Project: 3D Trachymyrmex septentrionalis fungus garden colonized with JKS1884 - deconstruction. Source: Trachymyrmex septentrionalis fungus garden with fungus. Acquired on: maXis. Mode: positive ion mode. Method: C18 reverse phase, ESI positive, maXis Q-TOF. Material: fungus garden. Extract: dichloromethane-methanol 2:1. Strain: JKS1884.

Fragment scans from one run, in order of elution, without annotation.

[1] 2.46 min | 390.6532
strong (>30%): 113.061 114.103 234.076 333.145 375.165
medium (5-30%): 120.080 190.084 282.053 364.100 364.201

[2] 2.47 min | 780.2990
strong (>30%): 780.301
medium (5-30%): 299.062 312.053 362.070 382.123 391.095 392.110 399.088 463.147 622.039

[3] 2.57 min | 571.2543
strong (>30%): 293.172 301.072
medium (5-30%): 226.026 294.172 302.074
weak (<5%): 269.137 303.063

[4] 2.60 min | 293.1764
strong (>30%): 102.093 145.049 202.107
medium (5-30%): 101.028 103.100 123.116 128.108 147.055 173.060 203.110

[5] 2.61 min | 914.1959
strong (>30%): 293.172
medium (5-30%): 294.174 644.016
weak (<5%): 291.155

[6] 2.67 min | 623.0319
strong (>30%): 477.989 540.005 558.016 623.031
medium (5-30%): 393.969 413.976 415.972 455.987 475.993 541.007

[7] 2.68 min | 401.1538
strong (>30%): 192.066 209.130 220.096 224.055
medium (5-30%): 144.105 159.121 189.113 199.088 221.096 225.060

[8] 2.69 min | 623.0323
strong (>30%): 477.990 540.007 558.018 623.033
medium (5-30%): 331.953 393.971 413.978 415.972 455.987 475.994

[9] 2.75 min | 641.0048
strong (>30%): 602.021
medium (5-30%): 213.118 293.172 349.190 397.155 539.987 601.951 603.018 622.017 641.003

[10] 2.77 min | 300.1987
strong (>30%): 142.086 144.103 202.107 216.123 245.149
medium (5-30%): 123.118 143.092 145.048 159.067 227.144

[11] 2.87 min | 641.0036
strong (>30%): 602.023
medium (5-30%): 179.070 213.126 329.106 346.111 361.141 373.188 540.031 582.030 603.026

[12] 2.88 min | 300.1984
strong (>30%): 102.091 123.119 202.107 216.123
medium (5-30%): 143.117 145.050 159.065 203.108 217.126 239.089

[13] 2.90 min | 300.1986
strong (>30%): 102.092 123.116 202.107 216.122
medium (5-30%): 145.049 159.066 193.140 203.111 217.129 239.088

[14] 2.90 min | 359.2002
strong (>30%): 110.073 116.070 166.059 201.125 213.124 220.106 233.140 261.136 279.141 295.142

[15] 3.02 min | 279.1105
strong (>30%): 236.054 279.108
medium (5-30%): 144.047 147.043 233.128 237.058 277.174
weak (<5%): 177.089 216.125 223.065

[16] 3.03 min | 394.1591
strong (>30%): 166.050 192.065 218.046
medium (5-30%): 110.025 166.088 193.064 219.046 235.072 263.067 331.132

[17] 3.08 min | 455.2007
strong (>30%): 132.082 178.086 296.112
medium (5-30%): 119.035 133.082 179.087 250.107 278.100 291.170 297.114

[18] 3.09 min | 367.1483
strong (>30%): 208.061
medium (5-30%): 151.040 178.048 190.049 209.064 218.047

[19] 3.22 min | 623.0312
strong (>30%): 477.990 540.006 558.016 623.032
medium (5-30%): 393.970 413.976 415.971 455.987 475.994 541.006

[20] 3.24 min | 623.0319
strong (>30%): 477.989 540.006 558.017 623.032
medium (5-30%): 393.970 413.976 415.972 455.987 475.993 541.008

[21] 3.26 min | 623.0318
strong (>30%): 477.989 540.006 558.018 623.032
medium (5-30%): 331.953 393.970 413.975 455.988 475.993 541.009

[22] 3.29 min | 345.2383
strong (>30%): 114.128 233.167
medium (5-30%): 115.132 120.083 175.120 185.103 235.129 261.162 271.178 288.201

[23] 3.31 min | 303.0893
strong (>30%): 230.061 235.087 249.102 250.109 270.054
medium (5-30%): 222.114 244.053 251.113 272.050 285.076

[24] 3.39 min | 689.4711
strong (>30%): 114.129 402.275 689.473
medium (5-30%): 175.119 261.196 289.192 293.125 403.278 515.359 516.363

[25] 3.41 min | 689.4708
strong (>30%): 114.128 402.275 689.469
medium (5-30%): 185.102 261.199 288.202 289.191 293.125 403.272 515.357

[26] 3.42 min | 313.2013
strong (>30%): 100.113 146.118 309.122
medium (5-30%): 147.123 178.159 188.145 190.051 226.086 254.116 291.114

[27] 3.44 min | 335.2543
strong (>30%): 100.114 114.129
medium (5-30%): 115.132 175.119 185.104 199.180 227.175 302.217
weak (<5%): 277.181 285.195

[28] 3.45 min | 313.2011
strong (>30%): 100.113 146.118 309.123
medium (5-30%): 147.121 178.160 188.143 190.049 244.096 254.117 291.111

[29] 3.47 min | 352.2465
strong (>30%): 114.129 233.165
medium (5-30%): 100.114 115.131 120.080 128.144 175.119 185.103 261.162 302.217

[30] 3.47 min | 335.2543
strong (>30%): 100.114 114.129
medium (5-30%): 115.133 175.118 185.101 199.181 227.178 277.178 285.191 302.217

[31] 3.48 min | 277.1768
strong (>30%): 166.049 178.050 234.113 277.177
medium (5-30%): 159.115 192.062
weak (<5%): 105.073 123.052 135.116 142.076

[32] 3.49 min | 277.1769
strong (>30%): 166.050 178.051 234.111 277.176
weak (<5%): 147.079 179.086 187.016 187.035 231.135 247.137

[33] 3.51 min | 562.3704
strong (>30%): 100.112 114.129 120.079 175.119 233.165 261.159 293.125 388.256 562.371
medium (5-30%): 302.225

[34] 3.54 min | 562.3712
strong (>30%): 100.112 114.129 234.113 388.261 562.371
medium (5-30%): 120.083 175.118 185.103 233.167 302.219

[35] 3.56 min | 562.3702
strong (>30%): 178.050 234.113
medium (5-30%): 100.115 114.127 192.065 233.165 235.117 280.117 389.256 562.373

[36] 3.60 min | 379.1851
strong (>30%): 220.096 234.112
medium (5-30%): 166.048 178.050 220.063 221.098 235.114 377.191

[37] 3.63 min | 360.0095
strong (>30%): 100.113 128.144
medium (5-30%): 114.126 120.080 175.119 185.101 233.165 261.159 285.193 302.219

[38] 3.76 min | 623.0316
strong (>30%): 477.988 540.006 558.017 623.032
medium (5-30%): 331.953 393.969 413.976 415.970 455.986 475.993

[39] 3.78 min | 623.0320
strong (>30%): 477.988 540.006 558.016 623.032
medium (5-30%): 393.969 413.976 415.972 455.986 475.994 541.010

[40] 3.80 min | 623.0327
strong (>30%): 477.989 540.006 558.017 623.032
medium (5-30%): 331.953 393.971 413.976 415.972 455.987 475.994

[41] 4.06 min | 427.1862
strong (>30%): 268.096 287.200
medium (5-30%): 241.194 259.206 269.103 277.216 288.201 305.211 334.236 362.231

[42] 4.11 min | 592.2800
strong (>30%): 114.129 562.369
medium (5-30%): 100.114 115.133 233.164 388.261 563.381
weak (<5%): 175.118

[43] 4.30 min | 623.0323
strong (>30%): 477.988 540.005 558.016 623.031
medium (5-30%): 331.953 393.971 413.976 415.971 455.988 475.993

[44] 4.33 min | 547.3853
strong (>30%): 114.128
medium (5-30%): 115.133 289.191 402.274
weak (<5%): 261.196 420.288

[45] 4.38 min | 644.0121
strong (>30%): 186.124 353.231 644.015
medium (5-30%): 214.120 271.160 302.149 303.147 351.213 355.239 602.016

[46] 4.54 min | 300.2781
strong (>30%): 140.146 141.148
medium (5-30%): 123.117 163.114 202.104 209.152 235.161 253.153 253.197 278.090

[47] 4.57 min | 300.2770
strong (>30%): 140.142
medium (5-30%): 105.072 141.147 178.119 209.147 219.091 235.164 245.154 260.123 275.196

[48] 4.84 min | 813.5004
strong (>30%): 114.129
medium (5-30%): 221.084 261.196 289.190 402.273 403.276 497.320 515.363 525.317 813.499

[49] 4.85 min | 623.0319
strong (>30%): 477.989 540.006 558.016 623.032
medium (5-30%): 393.970 413.977 415.973 455.987 475.993 541.009

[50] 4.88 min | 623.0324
strong (>30%): 477.988 540.006 558.015 623.032
medium (5-30%): 331.953 393.970 413.977 415.973 455.986 475.993

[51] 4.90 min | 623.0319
strong (>30%): 477.989 540.005 558.017 623.032
medium (5-30%): 331.954 393.970 413.976 415.972 455.987 475.993

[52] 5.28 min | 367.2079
strong (>30%): 207.099
medium (5-30%): 205.122 208.103 221.114 224.130 233.113 246.120 279.118 333.200
weak (<5%): 209.115

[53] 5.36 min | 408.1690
strong (>30%): 149.061 259.048 315.111
medium (5-30%): 121.030 150.064 167.071 217.084 241.038 287.080 297.101

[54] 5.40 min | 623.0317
strong (>30%): 477.989 540.006 558.016 623.033
medium (5-30%): 331.953 393.970 413.976 415.971 455.986 475.995

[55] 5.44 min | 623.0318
strong (>30%): 477.989 540.006 558.016 623.032
medium (5-30%): 331.953 393.970 413.975 415.972 455.986 475.993

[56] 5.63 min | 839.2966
strong (>30%): 431.142
medium (5-30%): 241.008 337.152 432.146 433.139

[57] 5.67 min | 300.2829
strong (>30%): 264.267 282.278
medium (5-30%): 227.118 240.125 252.269 253.271 258.133 283.176 283.278 285.222

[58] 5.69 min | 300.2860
strong (>30%): 252.269 264.269 282.281
medium (5-30%): 140.141 141.147 211.143 253.190 253.278 261.182 283.281

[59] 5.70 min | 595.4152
strong (>30%): 169.139 197.129 201.159 310.211 395.268
medium (5-30%): 183.146 184.135 211.146 311.217 324.228

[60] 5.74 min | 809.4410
strong (>30%): 257.113 356.181 441.233
medium (5-30%): 102.055 284.160 328.186 357.187 369.214 370.198 442.238

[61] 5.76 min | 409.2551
strong (>30%): 321.166
medium (5-30%): 169.048 183.059 225.109 226.114 280.164 293.179 322.167 397.223 409.255

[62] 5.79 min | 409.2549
strong (>30%): 281.134
medium (5-30%): 156.037 169.049 282.137 321.164

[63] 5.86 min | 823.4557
strong (>30%): 271.128 370.196 455.250
medium (5-30%): 257.114 272.131 284.160 342.203 369.213 371.199 456.252

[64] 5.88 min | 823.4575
strong (>30%): 257.114 271.128 369.212 370.198 455.249
medium (5-30%): 258.117 270.145 284.160 342.202 371.200

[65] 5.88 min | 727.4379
strong (>30%): 201.159 215.175 257.113 356.180 369.212 370.197 441.233 455.251 631.415
medium (5-30%): 271.129

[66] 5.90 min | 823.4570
strong (>30%): 257.113 370.196 455.248
medium (5-30%): 258.114 270.144 284.160 342.202 369.213 371.199 456.252

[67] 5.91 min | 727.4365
strong (>30%): 201.160 257.113 370.197 455.250 631.415
medium (5-30%): 342.200 369.212 371.199 456.253 632.420

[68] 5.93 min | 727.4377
strong (>30%): 201.159 257.112 370.197 455.250 631.412
medium (5-30%): 270.144 342.200 369.212 456.251 632.418

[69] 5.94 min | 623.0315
strong (>30%): 477.988 540.006 558.017 623.031
medium (5-30%): 211.144 324.227 393.970 413.976 455.985 475.993

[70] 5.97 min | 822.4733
strong (>30%): 256.129 369.211 454.265
medium (5-30%): 128.072 257.122 271.127 284.158 341.221 370.204 455.258

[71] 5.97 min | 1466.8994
strong (>30%): 1466.901
medium (5-30%): 104.109 471.263 496.340 497.338 518.319 519.314 776.532 777.532
weak (<5%): 469.269

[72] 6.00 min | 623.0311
strong (>30%): 324.227 477.990 540.006 558.018 623.032
medium (5-30%): 211.143 393.970 415.971 455.987 475.993

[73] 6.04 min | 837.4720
strong (>30%): 271.128 384.212 469.265
medium (5-30%): 142.087 272.132 284.160 356.218 369.212 385.215 470.268

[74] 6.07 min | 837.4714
strong (>30%): 270.145 271.130 383.227 384.216 468.281
medium (5-30%): 142.087 327.201 369.213 385.214 469.272

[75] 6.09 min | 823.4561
strong (>30%): 257.113 370.196 455.250
medium (5-30%): 128.072 258.115 284.159 342.202 369.212 371.200 456.252

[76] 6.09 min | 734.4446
strong (>30%): 215.174 257.113 370.198 455.250 645.431
medium (5-30%): 270.146 369.213 371.200 383.229 646.434

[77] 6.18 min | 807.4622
strong (>30%): 257.113 370.196 455.249
medium (5-30%): 207.099 258.116 268.165 342.202 353.218 371.200 456.251

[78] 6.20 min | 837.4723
strong (>30%): 271.128 384.212 469.265
medium (5-30%): 142.087 272.133 284.160 356.217 369.213 385.215 470.269

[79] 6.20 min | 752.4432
strong (>30%): 749.939 752.446
medium (5-30%): 749.438 750.441 750.938
weak (<5%): 215.176 469.271 515.308 515.807 617.385

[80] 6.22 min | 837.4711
strong (>30%): 271.129 384.212 469.265
medium (5-30%): 142.087 272.133 284.158 356.218 369.210 385.214 470.266

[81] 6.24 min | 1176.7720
strong (>30%): 483.280 553.334 568.333 569.336
medium (5-30%): 384.212 409.280 468.281 484.283 554.336 976.609

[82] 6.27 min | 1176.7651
strong (>30%): 483.280 553.334 568.334 569.338
medium (5-30%): 384.212 409.281 468.284 484.284 554.328 976.614

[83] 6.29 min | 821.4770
strong (>30%): 271.128 384.212 469.265
medium (5-30%): 142.087 268.165 272.131 353.217 356.218 385.214 470.268

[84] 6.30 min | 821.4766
strong (>30%): 271.128 384.212 469.265
medium (5-30%): 142.087 268.165 272.131 353.217 356.217 385.216 470.268

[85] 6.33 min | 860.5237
strong (>30%): 355.197 440.249 626.423 627.426 653.362 809.451
medium (5-30%): 381.249 509.307 612.408 724.400

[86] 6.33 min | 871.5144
strong (>30%): 440.250 648.404 649.408 653.361
medium (5-30%): 296.195 355.196 441.250 654.364 724.399 809.453

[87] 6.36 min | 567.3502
strong (>30%): 270.145
medium (5-30%): 101.073 114.094 142.088 214.156 242.150 256.128 271.146 341.216 383.231

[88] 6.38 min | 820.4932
strong (>30%): 270.144 383.227 468.281
medium (5-30%): 256.129 271.131 369.215 370.198 384.225 455.253 469.280

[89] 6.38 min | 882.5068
strong (>30%): 184.073
medium (5-30%): 185.079 296.195 355.201 440.251 626.417 648.409 649.413 667.379 882.504

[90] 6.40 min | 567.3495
strong (>30%): 256.129 270.147
medium (5-30%): 101.073 128.072 214.157 242.150 257.131 271.131 369.214 564.641

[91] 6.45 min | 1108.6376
strong (>30%): 355.196 440.251 667.378 738.416 823.471
medium (5-30%): 441.254 454.265 568.307 668.381 824.475

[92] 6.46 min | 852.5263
strong (>30%): 296.197 355.197 381.249 440.250 626.425 627.427 653.363
medium (5-30%): 612.408 724.401 809.452

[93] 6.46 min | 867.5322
strong (>30%): 256.129 296.197 355.197 381.249 440.249 454.265 626.423 627.425 648.405 667.378

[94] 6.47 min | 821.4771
strong (>30%): 271.128 384.212 469.265
medium (5-30%): 142.087 268.165 272.132 353.217 356.217 385.215 470.268

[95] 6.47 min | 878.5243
strong (>30%): 184.075 355.199 440.251 454.264 648.406 649.408 667.372
medium (5-30%): 256.128 469.265 875.013

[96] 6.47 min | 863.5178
strong (>30%): 256.130 296.196 355.197 381.248 440.249 454.265 626.424 648.406 653.362 667.378

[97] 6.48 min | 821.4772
strong (>30%): 271.128 384.212 469.264
medium (5-30%): 142.087 268.165 272.131 353.216 356.217 385.214 470.269

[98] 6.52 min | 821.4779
strong (>30%): 271.128 384.212 469.266
medium (5-30%): 142.085 257.113 268.164 353.215 370.199 385.217 470.272

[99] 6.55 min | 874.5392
strong (>30%): 355.196 454.265 626.422 681.393
medium (5-30%): 256.128 381.248 455.268 627.425 682.395 837.482

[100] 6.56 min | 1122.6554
strong (>30%): 454.266 681.393
medium (5-30%): 355.196 369.209 455.271 582.322 682.397 752.429 753.437 837.483

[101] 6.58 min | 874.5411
strong (>30%): 355.197 454.266 626.423 681.393
medium (5-30%): 256.129 296.195 381.250 455.268 627.424 837.485

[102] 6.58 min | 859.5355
strong (>30%): 355.197 381.249 440.249 626.423 627.428 667.377
medium (5-30%): 256.130 296.197 426.271 823.466

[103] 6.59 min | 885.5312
strong (>30%): 184.073 355.197 454.266 648.401 681.395
medium (5-30%): 185.076 296.197 445.365 455.273 649.409

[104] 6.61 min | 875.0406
strong (>30%): 256.128 355.196 369.214 381.247 440.253 454.264 626.425 640.437 667.377 681.391

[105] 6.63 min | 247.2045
strong (>30%): 107.050 135.081 163.114
medium (5-30%): 108.052 124.089 129.067 136.083 148.083 164.116
weak (<5%): 130.078

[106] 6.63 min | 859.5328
strong (>30%): 184.070 256.129 296.194 355.199 381.250 454.267 612.410 626.426 667.382
medium (5-30%): 544.364

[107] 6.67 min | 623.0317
strong (>30%): 477.990 540.006 558.017 623.031
medium (5-30%): 393.969 413.977 415.973 455.985 475.994 541.009

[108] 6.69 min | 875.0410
strong (>30%): 369.213 381.248 454.265 626.422 627.426 681.393
medium (5-30%): 270.145 296.196 455.267 682.396

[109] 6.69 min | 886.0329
strong (>30%): 369.212 454.264 648.403 649.405 681.391
medium (5-30%): 270.142 296.193 455.273 682.401 837.483

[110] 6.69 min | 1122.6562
strong (>30%): 369.215 454.266 455.267 681.396 752.433 837.488
medium (5-30%): 582.327 682.394 753.437 838.483

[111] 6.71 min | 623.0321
strong (>30%): 477.989 540.006 558.016 623.033
medium (5-30%): 331.953 393.970 413.977 415.974 455.986 475.993

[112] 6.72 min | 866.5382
strong (>30%): 296.195 355.198 381.251 454.265 626.421 681.390
medium (5-30%): 184.070 256.129 455.272 627.419

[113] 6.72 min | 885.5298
strong (>30%): 270.145 369.213 468.280 634.390 648.407 649.395 681.395
medium (5-30%): 381.250 454.266 695.406

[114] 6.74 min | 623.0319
strong (>30%): 477.989 540.006 623.032
medium (5-30%): 331.953 393.969 413.973 415.972 455.986 475.993 558.016

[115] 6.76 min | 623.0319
strong (>30%): 477.988 540.005 558.016 623.032
medium (5-30%): 393.970 413.975 415.971 455.987 475.992 541.007

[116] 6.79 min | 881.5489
strong (>30%): 184.073 369.213 468.281 626.423
medium (5-30%): 256.128 296.191 355.196 469.283 681.383 695.404

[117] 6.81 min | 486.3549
strong (>30%): 263.046 319.108 375.172
medium (5-30%): 109.105 145.103 157.102 173.096 175.110 320.107 376.174

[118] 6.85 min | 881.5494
strong (>30%): 369.214 381.251 468.281 469.285 626.421 695.406
medium (5-30%): 184.074 270.145 296.194 627.426
